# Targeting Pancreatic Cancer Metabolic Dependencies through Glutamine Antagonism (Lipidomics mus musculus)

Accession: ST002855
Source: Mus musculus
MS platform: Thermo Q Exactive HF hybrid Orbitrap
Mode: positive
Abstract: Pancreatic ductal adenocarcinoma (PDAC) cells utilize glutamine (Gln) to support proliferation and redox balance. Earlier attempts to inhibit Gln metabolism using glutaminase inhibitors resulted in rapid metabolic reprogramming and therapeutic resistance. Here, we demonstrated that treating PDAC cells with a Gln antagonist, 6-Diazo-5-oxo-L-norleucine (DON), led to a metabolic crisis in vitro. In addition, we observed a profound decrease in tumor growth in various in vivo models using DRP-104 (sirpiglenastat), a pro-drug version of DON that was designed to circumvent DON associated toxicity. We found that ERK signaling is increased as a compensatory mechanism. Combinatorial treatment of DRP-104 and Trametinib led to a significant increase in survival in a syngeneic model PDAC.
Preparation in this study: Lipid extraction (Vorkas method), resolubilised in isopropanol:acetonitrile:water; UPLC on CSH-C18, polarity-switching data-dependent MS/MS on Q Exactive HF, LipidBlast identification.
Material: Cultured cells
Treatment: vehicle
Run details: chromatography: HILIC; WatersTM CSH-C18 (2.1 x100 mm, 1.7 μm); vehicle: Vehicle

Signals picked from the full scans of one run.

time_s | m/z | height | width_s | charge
811 | 919.5003 | 4.5e4 | 6 | 1
811 | 840.4799 | 4.0e4 | 6 | -
811 | 718.2278 | 3.7e4 | 17 | -
811 | 856.5045 | 3.5e4 | 6 | 1
811 | 816.5418 | 3.3e4 | 10 | -
811 | 805.6530 | 2.9e4 | 8 | -
811 | 554.1756 | 2.9e4 | 28 | -
811 | 800.5135 | 2.8e4 | 27 | -
811 | 1626.0843 | 2.6e4 | 6 | -
811 | 941.4813 | 2.5e4 | 6 | -
811 | 526.4312 | 2.3e4 | 49 | -
811 | 1050.7338 | 2.1e4 | 9 | -
811 | 389.2925 | 2.1e4 | 11 | -
811 | 614.4839 | 1.8e4 | 33 | -
811 | 454.2644 | 1.4e4 | 23 | -
812 | 816.5737 | 2.1e5 | 5 | 1
812 | 419.2750 | 1.1e5 | 277 | 1
812 | 1540.0973 | 7.2e4 | 8 | -
812 | 1235.8433 | 6.4e4 | 5 | -
812 | 754.5369 | 4.0e4 | 6 | -
812 | 1563.0787 | 3.9e4 | 6 | -
812 | 378.2482 | 3.5e4 | 21 | -
812 | 551.9128 | 2.9e4 | 35 | -
812 | 605.4556 | 2.8e4 | 24 | -
812 | 612.1638 | 2.7e4 | 33 | -
812 | 522.2040 | 1.6e4 | 18 | -
814 | 762.6005 | 1.1e5 | 8 | 1
814 | 537.8787 | 1.1e5 | 6 | -
814 | 806.5457 | 1.1e5 | 6 | -
814 | 875.5497 | 7.6e4 | 6 | -
814 | 403.3050 | 6.2e4 | 85 | -
814 | 726.5432 | 6.1e4 | 12 | -
814 | 765.5609 | 5.7e4 | 10 | -
814 | 782.6056 | 4.6e4 | 7 | -
814 | 788.5203 | 3.8e4 | 6 | -
814 | 800.6273 | 3.4e4 | 9 | -
814 | 1518.1223 | 2.9e4 | 7 | -
814 | 555.8890 | 2.3e4 | 18 | -
814 | 420.2954 | 2.2e4 | 33 | -
814 | 383.2636 | 1.9e4 | 86 | -
814 | 360.3621 | 1.6e4 | 19 | -
814 | 496.4205 | 1.6e4 | 27 | -
815 | 782.5456 | 7.2e4 | 8 | 1
815 | 824.5300 | 4.6e4 | 5 | -
815 | 806.6052 | 3.1e4 | 6 | -
815 | 572.3615 | 2.9e4 | 38 | -
815 | 1512.1705 | 2.4e4 | 6 | -
815 | 452.3941 | 2.2e4 | 35 | -
815 | 556.4418 | 1.6e4 | 45 | -
815 | 355.1488 | 1.5e4 | 14 | -
817 | 901.5648 | 1.1e5 | 7 | -
817 | 820.5223 | 1.1e5 | 6 | -
817 | 821.5263 | 1.0e5 | 6 | 1
817 | 421.3349 | 9.2e4 | 80 | -
817 | 832.5611 | 7.2e4 | 7 | 1
817 | 804.5722 | 5.0e4 | 5 | -
817 | 779.0735 | 4.5e4 | 6 | 2
817 | 898.5890 | 4.1e4 | 9 | -
817 | 490.3372 | 3.5e4 | 53 | -
817 | 758.2218 | 2.8e4 | 28 | -
817 | 580.4935 | 2.7e4 | 6 | -
817 | 463.1302 | 2.2e4 | 45 | -
818 | 711.5666 | 1.6e5 | 5 | -
818 | 631.5660 | 1.4e5 | 10 | 1
818 | 913.5772 | 1.3e5 | 10 | 1
818 | 891.5953 | 7.1e4 | 10 | 1
818 | 362.2251 | 7.0e4 | 436 | -
818 | 759.5722 | 6.7e4 | 7 | -
818 | 754.5743 | 5.7e4 | 4 | -
818 | 656.5246 | 4.4e4 | 6 | -
818 | 494.5656 | 4.1e4 | 7 | -
818 | 479.3266 | 4.0e4 | 64 | -
818 | 500.3217 | 2.5e4 | 33 | -
818 | 936.5623 | 2.2e4 | 11 | -
820 | 734.5692 | 2.2e5 | 7 | -
820 | 696.4938 | 2.1e5 | 6 | -
820 | 878.6741 | 7.9e4 | 6 | -
820 | 806.6264 | 4.5e4 | 9 | -
820 | 844.6422 | 3.7e4 | 5 | -
820 | 434.3110 | 2.3e4 | 41 | -
821 | 704.5230 | 1.2e5 | 5 | 1
821 | 853.4686 | 6.4e4 | 5 | 1
821 | 583.5083 | 5.7e4 | 5 | -
821 | 414.2693 | 3.5e4 | 59 | -
821 | 1450.0561 | 3.0e4 | 5 | -
821 | 383.3152 | 2.0e4 | 14 | -
821 | 471.4236 | 2.0e4 | 9 | -
821 | 850.4927 | 1.8e4 | 12 | -
821 | 388.2538 | 1.5e4 | 11 | -
821 | 548.4672 | 1.5e4 | 23 | -
822 | 856.5822 | 2.1e5 | 5 | -
822 | 806.5666 | 1.7e5 | 7 | 1
822 | 563.5395 | 7.9e4 | 8 | 1
822 | 650.5121 | 7.4e4 | 5 | -
822 | 678.5439 | 7.2e4 | 8 | 1
822 | 661.5168 | 6.2e4 | 8 | 1
822 | 842.6375 | 4.7e4 | 7 | -
822 | 552.1966 | 4.5e4 | 56 | -
822 | 683.4988 | 3.7e4 | 9 | -
822 | 564.4290 | 3.4e4 | 21 | -
822 | 478.1776 | 2.7e4 | 50 | -
822 | 429.0884 | 2.7e4 | 37 | -
822 | 479.3923 | 2.4e4 | 38 | -
822 | 591.4558 | 1.8e4 | 16 | -
822 | 581.3434 | 1.7e4 | 16 | -
822 | 783.0230 | 1.3e4 | 9 | -
824 | 860.6163 | 1.9e5 | 5 | 1
824 | 768.5542 | 1.5e5 | 8 | -
824 | 798.6003 | 1.5e5 | 11 | 1
824 | 716.5597 | 1.2e5 | 7 | 1
824 | 780.5897 | 7.4e4 | 5 | -
824 | 762.5436 | 4.3e4 | 5 | -
824 | 891.5443 | 4.1e4 | 8 | -
824 | 882.6011 | 3.6e4 | 8 | -
824 | 790.5355 | 3.6e4 | 5 | -
824 | 381.2972 | 3.3e4 | 29 | -
824 | 376.2090 | 3.2e4 | 14 | -
824 | 839.5599 | 2.7e4 | 15 | -
824 | 820.5833 | 2.5e4 | 7 | -
824 | 380.2792 | 2.0e4 | 11 | -
824 | 624.2361 | 2.0e4 | 28 | -
824 | 520.4360 | 1.6e4 | 10 | -
824 | 569.3841 | 1.4e4 | 10 | -
825 | 730.5386 | 2.2e5 | 7 | 1
825 | 794.5069 | 1.7e5 | 7 | 1
825 | 816.5731 | 1.6e5 | 5 | 1
825 | 413.2659 | 1.1e5 | 90 | -
825 | 851.5491 | 8.9e4 | 8 | 1
825 | 879.4845 | 4.4e4 | 5 | 1
825 | 935.5592 | 4.4e4 | 4 | -
825 | 554.3930 | 3.9e4 | 21 | -
825 | 723.5129 | 3.3e4 | 11 | -
825 | 506.4203 | 2.4e4 | 23 | -
825 | 626.2156 | 2.3e4 | 33 | -
825 | 687.4512 | 1.8e4 | 15 | -
826 | 530.4779 | 1.4e5 | 6 | -
826 | 806.6056 | 9.3e4 | 6 | 1
826 | 780.5549 | 6.4e4 | 10 | 1
826 | 858.5974 | 6.3e4 | 7 | -
826 | 917.5599 | 3.8e4 | 6 | -
826 | 813.6128 | 3.4e4 | 12 | -
826 | 394.3009 | 2.0e4 | 57 | -
826 | 687.5328 | 1.9e4 | 7 | -
826 | 470.3321 | 1.5e4 | 9 | -
828 | 838.5565 | 5.5e4 | 11 | -
828 | 615.4112 | 3.1e4 | 65 | -
829 | 792.6211 | 1.8e5 | 6 | -
829 | 720.4917 | 8.8e4 | 6 | -
829 | 371.1009 | 8.5e4 | 115 | -
829 | 535.5084 | 7.0e4 | 4 | -
829 | 429.3683 | 3.6e4 | 54 | -
829 | 597.9364 | 2.5e4 | 13 | -
830 | 840.5260 | 9.0e4 | 10 | -
830 | 429.4299 | 6.5e4 | 98 | -
830 | 441.2973 | 3.7e4 | 67 | -
830 | 533.4033 | 2.1e4 | 17 | -
832 | 449.3372 | 1.9e5 | 54 | 1
832 | 999.2891 | 1.5e5 | 7 | 1
832 | 561.4487 | 1.5e5 | 7 | 1
832 | 796.5224 | 1.3e5 | 10 | -
832 | 1508.1015 | 1.2e5 | 6 | -
832 | 521.4561 | 1.1e5 | 7 | -
832 | 1510.1111 | 1.0e5 | 9 | -
832 | 1039.3153 | 9.4e4 | 7 | -
832 | 350.2537 | 7.5e4 | 15 | -
832 | 614.4085 | 6.1e4 | 79 | -
832 | 591.5708 | 5.2e4 | 10 | -
832 | 561.5238 | 4.9e4 | 15 | -
832 | 1092.7446 | 4.5e4 | 7 | -
832 | 591.4674 | 3.3e4 | 27 | -
832 | 388.3417 | 3.1e4 | 22 | -
832 | 800.6069 | 2.9e4 | 18 | -
832 | 546.3998 | 2.6e4 | 37 | -
832 | 455.3117 | 2.2e4 | 60 | -
834 | 1514.1416 | 2.2e5 | 7 | -
834 | 864.5689 | 1.4e5 | 9 | 1
834 | 432.3317 | 1.3e5 | 61 | -
834 | 858.5521 | 1.2e5 | 6 | -
834 | 1175.3673 | 1.1e5 | 7 | -
834 | 537.1651 | 8.7e4 | 100 | -
834 | 538.1445 | 5.7e4 | 43 | -
834 | 445.1198 | 4.2e4 | 66 | -
834 | 470.4203 | 3.7e4 | 40 | -
836 | 1568.1605 | 2.2e5 | 7 | 1
836 | 742.5374 | 1.7e5 | 7 | 1
836 | 757.6216 | 1.4e5 | 9 | -
836 | 794.5652 | 1.1e5 | 12 | -
836 | 651.2105 | 7.3e4 | 13 | -
836 | 652.2113 | 6.3e4 | 10 | -
836 | 632.5280 | 5.9e4 | 45 | 1
836 | 801.5551 | 4.6e4 | 14 | -
836 | 686.4487 | 4.2e4 | 18 | -
836 | 521.1179 | 3.6e4 | 57 | -
836 | 416.3732 | 3.0e4 | 121 | -
836 | 758.4836 | 3.0e4 | 47 | -
836 | 533.4142 | 3.0e4 | 76 | -
836 | 493.4076 | 2.3e4 | 30 | -
836 | 491.3841 | 2.1e4 | 37 | -
838 | 797.5908 | 1.9e5 | 5 | -
838 | 828.6587 | 1.8e5 | 9 | 1
838 | 790.6426 | 1.8e5 | 10 | -
838 | 820.6207 | 1.8e5 | 10 | 1
838 | 858.5976 | 1.8e5 | 5 | -
838 | 890.5856 | 1.3e5 | 5 | -
838 | 884.5683 | 1.2e5 | 5 | -
838 | 528.4734 | 5.8e4 | 42 | -
838 | 424.2672 | 5.0e4 | 43 | -
838 | 506.4033 | 4.0e4 | 30 | -
838 | 548.9160 | 3.4e4 | 18 | -
838 | 458.4201 | 3.4e4 | 27 | -
838 | 421.3217 | 3.2e4 | 18 | -
838 | 460.4720 | 2.9e4 | 31 | -
838 | 877.6165 | 2.7e4 | 8 | -
838 | 430.3889 | 2.6e4 | 26 | -
838 | 369.4280 | 2.5e4 | 76 | -
838 | 498.4879 | 2.2e4 | 47 | -
840 | 866.5412 | 1.7e5 | 7 | -
840 | 738.5429 | 1.6e5 | 5 | -
840 | 862.6312 | 1.6e5 | 10 | 1
840 | 477.3684 | 6.1e4 | 66 | -
840 | 824.6154 | 6.0e4 | 10 | -
840 | 623.5359 | 4.1e4 | 11 | -
841 | 720.5542 | 1.9e5 | 6 | 1
841 | 842.6243 | 1.6e5 | 9 | 1
841 | 460.3630 | 1.2e5 | 69 | -
841 | 764.5581 | 1.0e5 | 14 | -
841 | 798.5611 | 6.6e4 | 6 | -
841 | 725.5095 | 4.3e4 | 7 | -
841 | 645.4216 | 3.4e4 | 9 | -
843 | 780.5881 | 1.9e5 | 7 | 1
843 | 783.6097 | 9.8e4 | 4 | -
843 | 772.5241 | 8.6e4 | 7 | 1
843 | 605.5506 | 3.9e4 | 6 | -
843 | 383.3151 | 1.7e4 | 10 | -
844 | 465.4276 | 2.1e5 | 48 | -
844 | 729.5626 | 1.9e5 | 7 | -
844 | 587.4644 | 1.5e5 | 12 | 1
844 | 714.5435 | 1.3e5 | 6 | 1
844 | 736.5254 | 3.4e4 | 4 | -
844 | 353.2659 | 2.4e4 | 16 | -
844 | 927.6019 | 2.1e4 | 6 | -
845 | 919.5755 | 4.2e4 | 9 | 1
845 | 381.2972 | 3.5e4 | 22 | -
845 | 756.5538 | 2.6e4 | 6 | -
847 | 733.6219 | 2.1e5 | 6 | 1
847 | 688.5277 | 2.1e5 | 6 | -
847 | 577.5190 | 9.6e4 | 6 | -
847 | 847.4793 | 8.3e4 | 6 | -
847 | 537.3808 | 2.1e4 | 17 | -
847 | 533.1909 | 1.8e4 | 6 | -
848 | 809.6526 | 7.4e4 | 12 | -
848 | 479.3924 | 2.5e4 | 10 | -
848 | 893.6115 | 2.0e4 | 6 | -
848 | 569.3843 | 1.8e4 | 17 | -
850 | 1512.0975 | 1.6e5 | 7 | -
850 | 491.2597 | 1.5e5 | 18 | 1
850 | 603.5345 | 1.2e5 | 7 | 1
850 | 798.6003 | 1.1e5 | 4 | 1
850 | 618.5126 | 7.2e4 | 64 | -
850 | 613.4805 | 5.4e4 | 13 | -
850 | 1510.0778 | 5.3e4 | 6 | -
850 | 782.5099 | 4.7e4 | 6 | -
850 | 609.5285 | 4.0e4 | 11 | -
850 | 910.6382 | 3.4e4 | 9 | 1
850 | 842.5794 | 3.1e4 | 16 | 1
850 | 528.4986 | 2.9e4 | 15 | -
850 | 479.4435 | 2.5e4 | 10 | -
850 | 533.4035 | 2.4e4 | 22 | -
850 | 633.5819 | 2.4e4 | 10 | -
850 | 539.1627 | 2.1e4 | 63 | -
850 | 553.1966 | 1.8e4 | 14 | -
850 | 681.5778 | 1.8e4 | 17 | -
850 | 804.4909 | 1.8e4 | 6 | -
850 | 705.5260 | 1.4e4 | 10 | -
850 | 699.2556 | 1.4e4 | 11 | -
851 | 423.2638 | 1.4e5 | 75 | -
851 | 842.6028 | 1.2e5 | 7 | 1
851 | 816.5511 | 1.2e5 | 6 | -
851 | 873.4951 | 8.8e4 | 6 | 1
851 | 564.4289 | 4.2e4 | 44 | -
851 | 851.5135 | 3.5e4 | 6 | -
851 | 410.2382 | 3.0e4 | 167 | -
851 | 825.6192 | 2.6e4 | 6 | -
851 | 842.5217 | 2.5e4 | 10 | -
851 | 474.2679 | 2.5e4 | 19 | -
851 | 612.1642 | 2.3e4 | 15 | 1
851 | 539.1444 | 2.0e4 | 13 | -
853 | 455.1884 | 7.9e4 | 16 | -
853 | 602.5179 | 5.6e4 | 12 | -
853 | 825.5335 | 3.2e4 | 7 | -
853 | 785.6525 | 2.8e4 | 12 | -
853 | 372.1004 | 2.5e4 | 16 | -
853 | 759.6378 | 2.4e4 | 9 | -
853 | 470.3321 | 2.3e4 | 14 | -
853 | 548.4676 | 1.9e4 | 32 | -
853 | 389.2926 | 1.7e4 | 11 | -
853 | 464.3732 | 1.6e4 | 13 | -
854 | 748.5850 | 2.3e5 | 6 | -
854 | 780.5686 | 2.1e5 | 10 | 1
854 | 685.4354 | 2.0e5 | 8 | 1
854 | 736.5429 | 1.3e5 | 12 | 1
854 | 918.7099 | 1.0e5 | 13 | 1
854 | 815.5850 | 8.8e4 | 16 | -
854 | 877.5660 | 7.2e4 | 10 | -
854 | 466.4310 | 6.3e4 | 29 | -
854 | 848.5045 | 4.3e4 | 9 | 1
854 | 759.5225 | 3.6e4 | 13 | -
854 | 439.2033 | 2.9e4 | 6 | -
854 | 383.1402 | 2.2e4 | 6 | -
854 | 495.2658 | 1.7e4 | 8 | -
854 | 933.7658 | 1.5e4 | 7 | -
855 | 818.6043 | 2.1e5 | 8 | 1
855 | 851.5493 | 1.4e5 | 7 | -
855 | 559.5171 | 1.1e5 | 6 | -
855 | 836.6172 | 1.1e5 | 6 | -
855 | 624.6404 | 9.4e4 | 7 | -
855 | 638.6558 | 7.7e4 | 6 | -
855 | 903.5801 | 4.6e4 | 6 | -
855 | 866.5872 | 4.4e4 | 8 | -
855 | 607.3915 | 3.7e4 | 15 | -
855 | 511.4722 | 3.5e4 | 25 | -
855 | 591.4676 | 3.3e4 | 37 | -
855 | 701.4096 | 3.2e4 | 7 | -
855 | 708.5117 | 3.0e4 | 21 | -
855 | 533.4544 | 1.5e4 | 7 | -
857 | 834.5977 | 2.1e5 | 8 | 1
857 | 716.5594 | 2.1e5 | 6 | 1
857 | 816.5876 | 1.7e5 | 8 | 1
857 | 844.6048 | 1.6e5 | 9 | 1
857 | 553.3895 | 1.4e5 | 68 | 1
857 | 782.5462 | 1.0e5 | 4 | -
857 | 608.5251 | 9.0e4 | 15 | -
857 | 820.5228 | 9.0e4 | 6 | -
857 | 537.8788 | 7.5e4 | 6 | -
857 | 824.5306 | 4.7e4 | 6 | -
857 | 840.5724 | 4.6e4 | 6 | -
857 | 854.6745 | 4.0e4 | 10 | -
857 | 614.4838 | 3.0e4 | 11 | -
857 | 534.4514 | 2.8e4 | 36 | -
857 | 576.4657 | 1.7e4 | 16 | -
857 | 547.4006 | 1.7e4 | 7 | -
858 | 570.5089 | 7.8e4 | 6 | -
858 | 881.5598 | 6.0e4 | 8 | 1
858 | 796.5236 | 5.3e4 | 9 | -
858 | 788.5564 | 2.5e4 | 13 | -
858 | 359.2401 | 2.0e4 | 19 | -
860 | 778.6423 | 2.2e5 | 6 | -
860 | 748.5248 | 1.8e5 | 5 | -
860 | 822.5981 | 1.6e5 | 6 | 1
860 | 797.6524 | 1.3e5 | 7 | 1
860 | 827.5492 | 1.3e5 | 9 | 1
860 | 828.6580 | 7.2e4 | 11 | 1
860 | 832.6537 | 4.6e4 | 6 | -
860 | 384.2071 | 2.7e4 | 156 | -
861 | 840.6381 | 4.3e4 | 8 | -
861 | 938.5424 | 4.0e4 | 8 | -
861 | 619.5160 | 3.3e4 | 38 | -
861 | 457.3496 | 2.7e4 | 54 | -
861 | 767.5569 | 2.2e4 | 16 | -
861 | 405.3474 | 2.0e4 | 15 | -
861 | 504.3529 | 1.6e4 | 24 | -
863 | 850.5902 | 1.9e5 | 6 | 1
863 | 826.5455 | 1.4e5 | 6 | -
863 | 844.5731 | 9.8e4 | 6 | -
863 | 448.3500 | 8.9e4 | 70 | -
863 | 596.5246 | 8.1e4 | 6 | 1
863 | 538.1617 | 6.8e4 | 77 | -
863 | 1556.6736 | 6.3e4 | 5 | -
863 | 393.2905 | 2.9e4 | 13 | -
863 | 847.5476 | 2.7e4 | 6 | -
863 | 1498.1525 | 1.7e4 | 12 | -
864 | 1518.2186 | 2.3e5 | 6 | -
864 | 784.6205 | 2.2e5 | 8 | 1
864 | 659.4370 | 2.1e5 | 10 | 1
864 | 532.4111 | 1.7e5 | 71 | -
864 | 1154.3936 | 1.6e5 | 6 | 2
864 | 790.6313 | 1.3e5 | 6 | 1
864 | 800.5564 | 1.3e5 | 8 | -
864 | 1183.3746 | 4.2e4 | 6 | -
864 | 1522.1521 | 3.8e4 | 11 | -
864 | 1524.1665 | 3.0e4 | 9 | -
864 | 808.5649 | 3.0e4 | 15 | -
864 | 358.2431 | 2.2e4 | 114 | -
864 | 356.3349 | 1.6e4 | 31 | -
866 | 879.5806 | 2.2e5 | 6 | 1
866 | 810.5767 | 1.6e5 | 6 | 1
866 | 505.3997 | 1.3e5 | 67 | -
866 | 688.4887 | 1.0e5 | 10 | 1
866 | 702.5052 | 9.9e4 | 13 | 1
866 | 368.4247 | 9.1e4 | 65 | -
866 | 1500.1709 | 5.3e4 | 7 | -
866 | 848.6516 | 5.0e4 | 10 | -
866 | 806.6028 | 3.9e4 | 9 | -
866 | 824.5818 | 3.2e4 | 9 | -
866 | 425.2143 | 3.1e4 | 159 | -
866 | 498.4878 | 1.8e4 | 16 | -
867 | 802.5720 | 1.9e5 | 6 | 1
867 | 810.6365 | 1.4e5 | 6 | -
867 | 732.5904 | 9.5e4 | 7 | -
867 | 469.3286 | 4.9e4 | 38 | -
